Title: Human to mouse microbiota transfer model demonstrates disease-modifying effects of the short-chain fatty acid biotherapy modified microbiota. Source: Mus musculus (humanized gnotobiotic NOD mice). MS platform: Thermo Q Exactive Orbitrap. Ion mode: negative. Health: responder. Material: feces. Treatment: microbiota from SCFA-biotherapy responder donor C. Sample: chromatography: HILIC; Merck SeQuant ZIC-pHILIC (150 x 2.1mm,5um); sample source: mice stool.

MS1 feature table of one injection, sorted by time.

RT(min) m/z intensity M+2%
27.52 293.1947 2.5e5 -
27.54 205.1595 1.2e6 -
27.54 473.3103 6.4e5 -
27.54 103.0399 3.1e5 -
27.54 91.0219 2.8e5 -
27.54 271.2278 2.5e5 -
27.54 490.8735 2.5e5 -
27.55 713.4731 3.9e5 45
27.55 309.1735 3.0e5 -
27.55 297.2434 2.9e5 -
27.88 106.0409 8.8e5 -
28.00 400.8672 2.7e5 -
28.17 106.0409 1.0e6 -
28.20 535.2883 1.5e6 -
28.22 537.2870 5.7e5 -
28.36 204.3334 7.9e5 -
28.37 536.2915 4.8e5 -
28.37 307.0040 4.5e5 -
28.37 531.2547 4.1e5 -
28.37 533.2526 3.7e5 -
28.39 284.2675 9.3e5 -
28.40 106.0409 8.1e5 -
28.40 516.3299 6.2e5 -
28.40 288.1562 4.9e5 -
28.45 507.0267 3.8e5 -
28.45 243.9966 3.2e5 -
28.46 162.3288 6.8e5 -
28.46 254.0081 2.7e5 -
28.48 176.9861 2.4e5 -
28.63 150.0017 1.2e6 6
28.67 96.9696 2.5e5 -
28.84 107.0361 2.3e5 -
28.87 167.9315 3.1e5 -
29.12 146.9658 1.5e6 -
29.15 106.0409 1.4e6 -
29.54 106.0409 1.1e6 -
29.78 96.9696 2.5e5 -
30.96 109.0405 2.9e5 -
31.36 106.0409 1.6e6 -
31.36 109.0406 3.3e5 -
31.36 107.0361 2.8e5 -
